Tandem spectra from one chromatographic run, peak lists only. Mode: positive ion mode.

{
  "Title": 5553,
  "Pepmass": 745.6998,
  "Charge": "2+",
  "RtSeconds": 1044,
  "mz_array": [387.3447,386.3418,185.0768,184.0733,124.9997,86.0964,60.0809],
  "intensity_array": [4,4,4,100,4,8,4]
}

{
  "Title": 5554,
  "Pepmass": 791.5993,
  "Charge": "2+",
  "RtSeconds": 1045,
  "mz_array": [185.0765,184.0733,124.9995,86.0963],
  "intensity_array": [5,100,4,8]
}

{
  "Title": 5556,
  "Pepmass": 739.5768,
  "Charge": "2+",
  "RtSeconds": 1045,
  "mz_array": [185.0767,184.0733,125.0000,86.0963],
  "intensity_array": [5,100,3,7]
}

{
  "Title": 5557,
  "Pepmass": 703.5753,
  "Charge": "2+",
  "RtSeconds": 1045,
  "mz_array": [402.3551,386.3326,385.3288,384.3252,359.3135,358.3100,184.0733,131.0856,105.0698,86.0964],
  "intensity_array": [11,12,24,11,6,7,100,6,10,6]
}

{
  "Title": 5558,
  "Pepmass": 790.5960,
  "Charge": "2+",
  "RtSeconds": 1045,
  "mz_array": [649.5187,185.0770,184.0733,86.0963],
  "intensity_array": [4,5,100,10]
}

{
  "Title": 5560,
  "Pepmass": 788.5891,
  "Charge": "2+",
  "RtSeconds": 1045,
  "mz_array": [185.0773,184.0733,86.0964],
  "intensity_array": [7,100,8]
}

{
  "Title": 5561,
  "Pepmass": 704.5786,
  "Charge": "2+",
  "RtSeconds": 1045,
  "mz_array": [403.3574,402.3551,387.3359,386.3326,385.3284,359.3129,185.0768,184.0733,105.0699,86.0964],
  "intensity_array": [4,4,3,10,10,5,16,100,7,7]
}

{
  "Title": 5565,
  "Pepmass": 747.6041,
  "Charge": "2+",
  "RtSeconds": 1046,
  "mz_array": [666.5976,402.3556,401.3517,385.3290,384.3257,185.0764,184.0733,131.0854,105.0698,86.0963],
  "intensity_array": [9,19,13,33,28,5,100,6,9,8]
}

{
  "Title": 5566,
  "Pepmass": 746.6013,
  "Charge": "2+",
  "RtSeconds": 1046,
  "mz_array": [665.5967,401.3524,384.3257,355.2990,185.0772,184.0733,145.1014,131.0856,117.0697,105.0698],
  "intensity_array": [17,62,100,13,6,60,5,13,10,17]
}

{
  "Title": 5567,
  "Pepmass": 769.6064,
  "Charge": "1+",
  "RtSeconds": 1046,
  "mz_array": [185.0764,184.0732,86.0963],
  "intensity_array": [4,100,9]
}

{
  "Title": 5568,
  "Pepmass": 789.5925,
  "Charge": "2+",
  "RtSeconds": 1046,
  "mz_array": [185.0769,184.0732,124.9997,86.0963],
  "intensity_array": [6,100,4,10]
}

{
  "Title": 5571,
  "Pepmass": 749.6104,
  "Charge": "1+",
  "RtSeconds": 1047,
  "mz_array": [386.3318,185.0768,184.0732,124.9996,86.0964],
  "intensity_array": [3,6,100,4,8]
}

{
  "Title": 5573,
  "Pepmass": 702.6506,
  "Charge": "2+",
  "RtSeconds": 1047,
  "mz_array": [402.3551,401.3517,385.3288,384.3255,358.3099,356.3019,355.2987,131.0855,117.0697,105.0698],
  "intensity_array": [40,38,100,84,32,13,15,23,22,49]
}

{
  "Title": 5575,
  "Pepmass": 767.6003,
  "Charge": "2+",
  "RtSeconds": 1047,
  "mz_array": [185.0770,184.0732,124.9999,86.0963],
  "intensity_array": [4,100,4,8]
}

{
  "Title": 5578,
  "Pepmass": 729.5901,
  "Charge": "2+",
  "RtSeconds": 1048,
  "mz_array": [412.3574,401.3531,386.3401,385.3295,384.3255,184.0733,131.0856,117.0696,105.0697,86.0962],
  "intensity_array": [9,9,6,10,19,100,7,5,10,7]
}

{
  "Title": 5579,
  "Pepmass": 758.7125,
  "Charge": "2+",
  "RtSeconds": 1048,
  "mz_array": [184.0732,124.9997,86.0963,74.0964],
  "intensity_array": [100,4,8,3]
}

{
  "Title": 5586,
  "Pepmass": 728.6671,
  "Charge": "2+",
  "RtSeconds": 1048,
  "mz_array": [665.5940,401.3529,386.3400,384.3731,384.3255,355.2994,184.0734,131.0854,117.0699,105.0698],
  "intensity_array": [7,43,19,7,100,12,43,20,12,36]
}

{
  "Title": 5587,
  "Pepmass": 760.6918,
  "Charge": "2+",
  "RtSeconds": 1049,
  "mz_array": [401.3522,384.3255,186.0774,185.0768,184.0732,124.9997,86.0964],
  "intensity_array": [6,11,5,11,100,4,8]
}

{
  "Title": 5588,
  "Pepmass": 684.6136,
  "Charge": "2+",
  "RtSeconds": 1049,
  "mz_array": [648.6344,402.3544,385.3290,384.3254,383.3911,382.3888,131.0854,118.0500,105.0696,100.1121],
  "intensity_array": [34,29,100,68,35,38,30,36,59,34]
}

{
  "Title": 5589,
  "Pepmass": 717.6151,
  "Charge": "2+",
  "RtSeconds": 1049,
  "mz_array": [404.3690,402.3571,401.3519,387.3443,386.3412,385.3285,384.3250,184.0732,131.0852,105.0698],
  "intensity_array": [13,16,24,68,53,41,55,100,16,70]
}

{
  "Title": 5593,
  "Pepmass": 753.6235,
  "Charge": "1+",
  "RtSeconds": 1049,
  "mz_array": [185.0771,184.0733,86.0964],
  "intensity_array": [4,100,10]
}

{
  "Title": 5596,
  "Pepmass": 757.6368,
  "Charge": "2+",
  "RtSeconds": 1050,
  "mz_array": [185.0762,184.0732,146.9817,86.0962],
  "intensity_array": [4,100,6,11]
}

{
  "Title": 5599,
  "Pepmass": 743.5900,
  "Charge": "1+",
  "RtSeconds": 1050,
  "mz_array": [185.0767,184.0732,124.9996,86.0963],
  "intensity_array": [4,100,3,8]
}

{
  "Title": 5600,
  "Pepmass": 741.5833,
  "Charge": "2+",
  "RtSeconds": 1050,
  "mz_array": [185.0768,184.0732,124.9998,86.0963],
  "intensity_array": [5,100,3,7]
}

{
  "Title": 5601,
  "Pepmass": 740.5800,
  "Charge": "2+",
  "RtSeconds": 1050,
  "mz_array": [185.0766,184.0732,124.9997,86.0963],
  "intensity_array": [3,100,4,8]
}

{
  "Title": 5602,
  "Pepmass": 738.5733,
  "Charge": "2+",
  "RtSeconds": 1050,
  "mz_array": [185.0769,184.0732,124.9997,86.0963],
  "intensity_array": [4,100,3,7]
}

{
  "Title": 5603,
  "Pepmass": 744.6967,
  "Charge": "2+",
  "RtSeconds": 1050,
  "mz_array": [403.3680,401.3518,386.3414,384.3257,185.0769,184.0732,124.9998,105.0698,86.0963,60.0809],
  "intensity_array": [3,5,16,10,7,100,4,7,7,5]
}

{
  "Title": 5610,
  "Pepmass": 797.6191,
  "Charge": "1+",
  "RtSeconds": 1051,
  "mz_array": [185.0764,184.0732,124.9998,86.0964],
  "intensity_array": [4,100,3,9]
}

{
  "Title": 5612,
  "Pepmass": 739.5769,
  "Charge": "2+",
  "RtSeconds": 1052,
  "mz_array": [185.0770,184.0732,124.9996,86.0963],
  "intensity_array": [6,100,4,8]
}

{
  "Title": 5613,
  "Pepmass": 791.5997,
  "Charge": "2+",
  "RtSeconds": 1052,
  "mz_array": [185.0769,184.0732,124.9998,111.0919,86.0964],
  "intensity_array": [5,100,4,5,10]
}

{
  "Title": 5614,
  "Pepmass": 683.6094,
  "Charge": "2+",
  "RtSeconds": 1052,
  "mz_array": [647.6349,401.3529,384.3256,383.3900,382.3867,381.3836,355.2995,131.0855,105.0697,100.1120],
  "intensity_array": [96,34,100,64,85,42,17,21,35,60]
}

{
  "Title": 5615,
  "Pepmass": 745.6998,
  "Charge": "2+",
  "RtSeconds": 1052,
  "mz_array": [185.0769,184.0732,124.9997,86.0964],
  "intensity_array": [5,100,3,8]
}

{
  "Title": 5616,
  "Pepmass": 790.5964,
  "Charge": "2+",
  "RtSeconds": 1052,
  "mz_array": [185.0760,184.0733,86.0963],
  "intensity_array": [5,100,9]
}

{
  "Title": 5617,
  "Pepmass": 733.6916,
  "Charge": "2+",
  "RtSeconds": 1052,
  "mz_array": [185.0768,184.0732,124.9994,86.0963],
  "intensity_array": [14,100,3,8]
}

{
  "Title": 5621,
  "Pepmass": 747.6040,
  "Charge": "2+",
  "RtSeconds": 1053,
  "mz_array": [666.6009,402.3557,401.3524,385.3287,384.3258,356.3010,184.0732,131.0854,105.0697,86.0963],
  "intensity_array": [10,23,19,41,33,6,100,8,9,8]
}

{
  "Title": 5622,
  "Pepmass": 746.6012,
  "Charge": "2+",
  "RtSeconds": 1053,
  "mz_array": [665.5970,401.3522,384.3257,355.2998,185.0766,184.0733,145.1013,131.0854,117.0698,105.0698],
  "intensity_array": [15,60,100,14,7,65,6,13,9,19]
}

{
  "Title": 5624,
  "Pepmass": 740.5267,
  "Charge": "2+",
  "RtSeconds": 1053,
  "mz_array": [313.2732,185.0765,184.0732,124.9998,86.0963],
  "intensity_array": [3,3,100,3,7]
}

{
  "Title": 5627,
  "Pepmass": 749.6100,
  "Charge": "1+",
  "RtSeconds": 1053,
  "mz_array": [185.0765,184.0733,124.9995,86.0963],
  "intensity_array": [5,100,3,8]
}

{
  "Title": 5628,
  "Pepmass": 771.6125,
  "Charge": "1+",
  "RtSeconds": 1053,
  "mz_array": [185.0767,184.0732,124.9995,86.0963],
  "intensity_array": [4,100,3,8]
}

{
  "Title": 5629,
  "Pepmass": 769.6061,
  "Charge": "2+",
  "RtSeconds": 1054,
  "mz_array": [185.0768,184.0732,124.9997,86.0963],
  "intensity_array": [4,100,4,8]
}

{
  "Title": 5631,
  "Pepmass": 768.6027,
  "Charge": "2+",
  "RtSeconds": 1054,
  "mz_array": [185.0766,184.0732,124.9996,86.0963],
  "intensity_array": [6,100,3,8]
}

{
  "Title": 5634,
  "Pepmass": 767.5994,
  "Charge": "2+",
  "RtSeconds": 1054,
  "mz_array": [185.0771,184.0733,124.9997,86.0964],
  "intensity_array": [5,100,4,8]
}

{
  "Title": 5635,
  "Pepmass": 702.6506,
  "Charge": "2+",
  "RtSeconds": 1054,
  "mz_array": [666.5998,402.3554,401.3525,385.3289,384.3259,358.3099,356.3022,131.0855,117.0699,105.0698],
  "intensity_array": [13,47,39,100,91,27,16,24,19,41]
}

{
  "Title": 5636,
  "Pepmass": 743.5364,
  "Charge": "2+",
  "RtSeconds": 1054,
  "mz_array": [185.0771,184.0733,125.0000,86.0964],
  "intensity_array": [5,100,3,8]
}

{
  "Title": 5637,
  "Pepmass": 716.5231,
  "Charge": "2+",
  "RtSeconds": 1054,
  "mz_array": [575.5036,403.3679,401.3521,386.3412,384.3257,184.0733,131.0855,105.0697,95.0855,81.0697],
  "intensity_array": [42,22,27,100,54,70,11,46,11,12]
}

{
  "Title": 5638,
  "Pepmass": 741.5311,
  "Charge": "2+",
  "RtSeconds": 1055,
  "mz_array": [185.0770,184.0733,124.9996,86.0963],
  "intensity_array": [5,100,3,7]
}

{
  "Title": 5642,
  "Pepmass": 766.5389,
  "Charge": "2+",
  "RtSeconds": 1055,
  "mz_array": [625.5175,339.2889,185.0769,184.0732,124.9996,95.0854,86.0964,81.0698],
  "intensity_array": [7,8,4,100,3,4,7,4]
}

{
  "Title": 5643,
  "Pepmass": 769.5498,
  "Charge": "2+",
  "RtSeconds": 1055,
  "mz_array": [628.5281,342.2987,185.0766,184.0732,86.0963],
  "intensity_array": [4,4,4,100,8]
}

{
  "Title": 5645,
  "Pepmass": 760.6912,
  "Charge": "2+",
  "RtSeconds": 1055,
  "mz_array": [401.3518,384.3256,186.0778,185.0770,184.0732,124.9997,86.0964],
  "intensity_array": [5,7,5,14,100,4,8]
}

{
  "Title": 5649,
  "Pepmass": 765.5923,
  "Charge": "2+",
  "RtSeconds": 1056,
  "mz_array": [185.0770,184.0733,124.9999,86.0964],
  "intensity_array": [7,100,3,8]
}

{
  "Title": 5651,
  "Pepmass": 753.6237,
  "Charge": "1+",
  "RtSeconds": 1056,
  "mz_array": [612.5465,326.3174,185.0764,184.0732,86.0963],
  "intensity_array": [4,6,4,100,7]
}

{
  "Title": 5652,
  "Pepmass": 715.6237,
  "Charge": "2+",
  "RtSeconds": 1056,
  "mz_array": [185.0764,184.0732,124.9997,86.0963],
  "intensity_array": [3,100,3,7]
}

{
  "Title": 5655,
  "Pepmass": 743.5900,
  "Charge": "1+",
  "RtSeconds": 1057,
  "mz_array": [602.5109,316.2832,185.0768,184.0732,124.9998,86.0964],
  "intensity_array": [3,4,5,100,3,8]
}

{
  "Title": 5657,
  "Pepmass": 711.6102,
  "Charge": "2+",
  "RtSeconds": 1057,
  "mz_array": [648.6490,384.4037,382.3847,184.0732,124.9997,100.1120,86.0963],
  "intensity_array": [6,4,4,100,3,6,7]
}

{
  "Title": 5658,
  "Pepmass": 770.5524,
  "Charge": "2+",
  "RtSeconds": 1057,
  "mz_array": [629.5333,185.0766,184.0732,124.9996,86.0963],
  "intensity_array": [4,8,100,3,9]
}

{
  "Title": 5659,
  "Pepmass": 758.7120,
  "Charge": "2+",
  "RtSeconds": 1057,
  "mz_array": [184.0732,124.9996,86.0963],
  "intensity_array": [100,3,8]
}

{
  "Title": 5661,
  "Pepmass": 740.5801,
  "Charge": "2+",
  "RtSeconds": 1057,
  "mz_array": [599.5022,313.2735,185.0769,184.0733,95.0855,86.0963,57.0701],
  "intensity_array": [5,8,5,100,3,8,3]
}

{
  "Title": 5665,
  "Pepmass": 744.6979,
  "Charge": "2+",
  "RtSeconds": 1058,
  "mz_array": [403.3681,401.3518,400.3577,386.3413,384.3256,185.0769,184.0733,105.0697,86.0963,60.0810],
  "intensity_array": [4,7,7,17,14,7,100,11,7,4]
}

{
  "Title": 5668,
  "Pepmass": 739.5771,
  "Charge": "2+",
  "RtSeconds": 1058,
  "mz_array": [185.0768,184.0733,124.9997,86.0965],
  "intensity_array": [6,100,3,8]
}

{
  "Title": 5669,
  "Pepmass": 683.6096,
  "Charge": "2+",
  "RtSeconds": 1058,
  "mz_array": [647.6356,401.3518,384.3257,383.3893,382.3864,381.3837,131.0855,117.0696,105.0698,100.1120],
  "intensity_array": [88,31,100,55,79,38,22,19,40,56]
}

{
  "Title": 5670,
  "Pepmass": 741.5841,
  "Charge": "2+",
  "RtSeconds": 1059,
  "mz_array": [185.0771,184.0733,124.9996,86.0964],
  "intensity_array": [6,100,4,9]
}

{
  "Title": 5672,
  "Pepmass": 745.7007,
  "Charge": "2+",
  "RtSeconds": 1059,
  "mz_array": [401.3562,387.3444,386.3418,385.3283,384.3249,185.0768,184.0733,124.9998,105.0698,86.0963],
  "intensity_array": [6,6,4,4,6,6,100,3,6,8]
}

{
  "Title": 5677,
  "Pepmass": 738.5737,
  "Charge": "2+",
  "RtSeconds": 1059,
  "mz_array": [185.0764,184.0733,86.0963],
  "intensity_array": [3,100,8]
}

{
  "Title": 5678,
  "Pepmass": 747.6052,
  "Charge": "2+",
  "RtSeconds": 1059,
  "mz_array": [666.6014,402.3555,401.3525,385.3289,384.3255,356.3020,184.0733,131.0854,117.0697,105.0698],
  "intensity_array": [27,55,48,96,77,16,100,17,14,25]
}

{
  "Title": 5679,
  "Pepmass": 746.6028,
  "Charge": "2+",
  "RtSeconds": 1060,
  "mz_array": [665.5966,401.3521,384.3256,367.2998,355.2992,184.0732,145.1009,131.0853,117.0696,105.0698],
  "intensity_array": [16,61,100,6,15,30,6,15,12,19]
}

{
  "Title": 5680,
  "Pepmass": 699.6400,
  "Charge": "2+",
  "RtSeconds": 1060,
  "mz_array": [417.3921,401.3506,400.3571,386.3416,384.3255,355.2993,131.0853,122.0962,117.0698,105.0698],
  "intensity_array": [10,22,100,10,74,11,19,10,13,78]
}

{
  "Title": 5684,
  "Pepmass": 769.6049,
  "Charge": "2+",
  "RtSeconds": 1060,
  "mz_array": [628.5283,342.2990,184.0732,95.0855,93.0699,91.0541,86.0963,81.0698,69.0698,67.0543],
  "intensity_array": [13,14,100,5,4,4,7,6,4,5]
}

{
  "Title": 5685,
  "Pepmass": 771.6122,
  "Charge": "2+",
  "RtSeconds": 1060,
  "mz_array": [185.0772,184.0733,86.0963],
  "intensity_array": [4,100,8]
}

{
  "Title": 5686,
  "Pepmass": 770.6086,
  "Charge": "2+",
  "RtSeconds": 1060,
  "mz_array": [629.5311,343.3027,342.2996,185.0766,184.0733,124.9995,95.0856,86.0963],
  "intensity_array": [8,5,5,7,100,3,3,9]
}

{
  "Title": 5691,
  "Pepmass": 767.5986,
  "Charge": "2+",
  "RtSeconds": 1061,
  "mz_array": [626.5211,340.2916,339.2885,185.0766,184.0733,95.0854,86.0963,81.0699,69.0699,67.0542],
  "intensity_array": [11,6,7,4,100,5,8,4,4,4]
}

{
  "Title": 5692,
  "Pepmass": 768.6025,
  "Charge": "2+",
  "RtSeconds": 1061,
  "mz_array": [627.5268,185.0772,184.0733,86.0963],
  "intensity_array": [5,6,100,8]
}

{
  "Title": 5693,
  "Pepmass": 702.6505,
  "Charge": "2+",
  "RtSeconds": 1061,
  "mz_array": [402.3557,401.3527,385.3291,384.3257,358.3105,356.3029,355.2994,131.0855,117.0698,105.0698],
  "intensity_array": [40,32,100,90,19,17,15,33,28,54]
}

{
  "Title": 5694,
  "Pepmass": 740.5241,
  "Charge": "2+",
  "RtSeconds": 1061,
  "mz_array": [599.5018,313.2737,185.0773,184.0733,124.9995,86.0964],
  "intensity_array": [4,6,3,100,3,7]
}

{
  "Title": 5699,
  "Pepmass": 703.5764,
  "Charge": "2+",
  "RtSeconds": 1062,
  "mz_array": [403.3613,402.3557,401.3525,386.3321,385.3289,384.3254,359.3142,358.3098,184.0733,105.0699],
  "intensity_array": [14,24,15,36,52,30,14,14,100,25]
}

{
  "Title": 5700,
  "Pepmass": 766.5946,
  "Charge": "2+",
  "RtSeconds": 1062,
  "mz_array": [625.5186,339.2889,184.0733,95.0855,91.0541,86.0964,83.0855,81.0698,69.0699,67.0543],
  "intensity_array": [23,28,100,12,7,7,7,10,7,8]
}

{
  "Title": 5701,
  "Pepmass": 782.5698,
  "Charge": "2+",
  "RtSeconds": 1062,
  "mz_array": [184.0733,86.0964],
  "intensity_array": [100,9]
}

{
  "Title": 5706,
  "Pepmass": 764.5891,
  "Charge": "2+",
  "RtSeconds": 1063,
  "mz_array": [185.0768,184.0733,86.0963],
  "intensity_array": [8,100,8]
}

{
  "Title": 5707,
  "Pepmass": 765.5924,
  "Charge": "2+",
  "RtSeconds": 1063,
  "mz_array": [580.5279,185.0772,184.0733,86.0963],
  "intensity_array": [4,5,100,8]
}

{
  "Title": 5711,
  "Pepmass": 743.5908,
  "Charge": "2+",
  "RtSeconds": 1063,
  "mz_array": [185.0768,184.0733,124.9998,86.0964,59.0607],
  "intensity_array": [4,100,4,7,4]
}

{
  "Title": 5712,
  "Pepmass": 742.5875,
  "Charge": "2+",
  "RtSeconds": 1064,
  "mz_array": [601.5177,386.3412,185.0769,184.0733,124.9997,86.0964,58.0653],
  "intensity_array": [4,3,5,100,3,8,4]
}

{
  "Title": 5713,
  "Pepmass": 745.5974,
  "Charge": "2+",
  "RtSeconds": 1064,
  "mz_array": [401.3555,387.3449,386.3416,385.3289,384.3258,185.0769,184.0733,105.0698,86.0963,60.0810],
  "intensity_array": [5,6,6,5,6,5,100,6,8,4]
}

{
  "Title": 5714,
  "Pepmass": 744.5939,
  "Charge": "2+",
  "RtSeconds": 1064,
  "mz_array": [403.3678,401.3524,400.3590,386.3413,384.3257,185.0769,184.0733,105.0698,86.0963,60.0809],
  "intensity_array": [9,10,5,32,22,7,100,15,7,6]
}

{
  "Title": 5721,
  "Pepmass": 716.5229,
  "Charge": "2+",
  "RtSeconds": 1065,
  "mz_array": [575.5029,403.3675,401.3521,386.3411,384.3257,184.0732,105.0697,95.0853,83.0854,81.0697],
  "intensity_array": [73,21,26,100,59,97,50,21,15,19]
}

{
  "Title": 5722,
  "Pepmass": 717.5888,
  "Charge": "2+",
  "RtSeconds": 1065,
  "mz_array": [576.5067,387.3446,386.3415,385.3286,384.3251,184.0732,124.9998,105.0698,86.0963],
  "intensity_array": [8,5,4,4,7,100,4,9,9]
}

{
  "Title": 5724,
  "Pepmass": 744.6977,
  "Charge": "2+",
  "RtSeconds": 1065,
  "mz_array": [403.3677,401.3528,400.3575,386.3413,384.3257,185.0767,184.0733,105.0699,86.0963,60.0810],
  "intensity_array": [6,10,14,25,23,8,100,16,9,5]
}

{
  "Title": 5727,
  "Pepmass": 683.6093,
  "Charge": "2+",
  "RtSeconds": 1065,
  "mz_array": [647.6348,401.3527,384.3257,383.3898,382.3868,381.3836,365.3596,131.0855,105.0698,100.1120],
  "intensity_array": [76,31,100,45,60,29,15,15,30,42]
}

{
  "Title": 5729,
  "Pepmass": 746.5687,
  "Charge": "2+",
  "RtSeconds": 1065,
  "mz_array": [665.5977,401.3520,384.3255,367.2994,355.2993,184.0733,131.0854,117.0697,105.0698,86.0963],
  "intensity_array": [16,59,100,6,13,58,13,10,17,5]
}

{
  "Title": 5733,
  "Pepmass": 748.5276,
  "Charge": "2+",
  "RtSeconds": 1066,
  "mz_array": [402.3555,386.3318,385.3283,385.2729,384.3255,185.0766,184.0733,131.0855,105.0699,81.0698],
  "intensity_array": [22,20,37,32,19,12,100,13,15,11]
}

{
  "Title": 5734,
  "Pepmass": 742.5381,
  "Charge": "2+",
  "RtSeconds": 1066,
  "mz_array": [601.5190,386.3417,185.0770,184.0733,95.0854,86.0963,81.0698,69.0699,67.0543,58.0653],
  "intensity_array": [16,5,5,100,7,7,5,3,4,4]
}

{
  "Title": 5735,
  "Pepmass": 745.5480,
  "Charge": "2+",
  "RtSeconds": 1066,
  "mz_array": [604.5276,401.3547,387.3438,386.3409,384.3250,184.0732,105.0698,95.0855,86.0963,81.0698],
  "intensity_array": [16,7,7,6,9,100,8,5,8,5]
}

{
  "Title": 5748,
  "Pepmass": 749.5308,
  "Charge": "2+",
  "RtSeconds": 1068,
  "mz_array": [386.2768,385.2730,184.0732,93.0699,91.0540,86.0963,79.0541],
  "intensity_array": [7,5,100,3,3,7,3]
}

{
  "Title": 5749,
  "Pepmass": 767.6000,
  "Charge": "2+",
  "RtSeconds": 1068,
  "mz_array": [626.5197,339.2901,185.0770,184.0732,124.9998,86.0963],
  "intensity_array": [5,3,5,100,4,7]
}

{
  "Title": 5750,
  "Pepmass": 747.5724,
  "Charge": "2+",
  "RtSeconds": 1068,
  "mz_array": [666.5995,402.3550,401.3519,385.3285,384.3253,185.0765,184.0731,131.0853,117.0697,105.0698],
  "intensity_array": [13,31,23,53,47,10,100,10,8,15]
}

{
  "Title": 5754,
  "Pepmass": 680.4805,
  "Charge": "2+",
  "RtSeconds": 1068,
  "mz_array": [663.4518,607.3903,551.3276,495.2652,439.2025,383.1404,57.0701],
  "intensity_array": [6,29,49,100,36,9,4]
}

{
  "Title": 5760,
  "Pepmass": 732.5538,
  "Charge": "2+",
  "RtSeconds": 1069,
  "mz_array": [388.3481,387.3441,386.3386,385.3287,384.3257,184.0732,105.0698,86.0963],
  "intensity_array": [4,8,6,4,6,100,5,8]
}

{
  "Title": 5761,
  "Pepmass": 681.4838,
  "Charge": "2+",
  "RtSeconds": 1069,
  "mz_array": [645.6285,608.3964,552.3315,496.2693,495.2652,440.2070,381.3835,364.3566,117.1384,100.1119],
  "intensity_array": [47,11,17,26,11,10,100,24,8,42]
}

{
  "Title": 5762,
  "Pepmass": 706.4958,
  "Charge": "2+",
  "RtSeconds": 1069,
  "mz_array": [663.4530,607.3900,551.3284,495.2657,439.2026,383.1393,185.0770,184.0733,86.0964,57.0700],
  "intensity_array": [8,28,50,100,36,9,11,78,6,4]
}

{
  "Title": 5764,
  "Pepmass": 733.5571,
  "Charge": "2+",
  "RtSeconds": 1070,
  "mz_array": [185.0768,184.0732,124.9994,86.0963],
  "intensity_array": [11,100,4,8]
}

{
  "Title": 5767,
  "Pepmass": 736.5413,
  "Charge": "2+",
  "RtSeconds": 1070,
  "mz_array": [184.0733,74.0964],
  "intensity_array": [25,100]
}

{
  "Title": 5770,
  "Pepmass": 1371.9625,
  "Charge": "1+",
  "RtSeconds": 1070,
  "mz_array": [664.4563,663.4527,608.3935,607.3904,552.3312,551.3279,496.2688,495.2652,440.2063,439.2027],
  "intensity_array": [33,37,47,59,37,62,48,100,11,28]
}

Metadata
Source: Homo sapiens
MS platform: Thermo Q Exactive Orbitrap
Preparation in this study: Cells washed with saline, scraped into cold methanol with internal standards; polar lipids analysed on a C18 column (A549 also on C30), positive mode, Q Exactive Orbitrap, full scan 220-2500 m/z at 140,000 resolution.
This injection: material: lung cancer cells; strain: A549; genotype: wild type; time: 24 hours; method: reversed phase C30, positive mode
Title: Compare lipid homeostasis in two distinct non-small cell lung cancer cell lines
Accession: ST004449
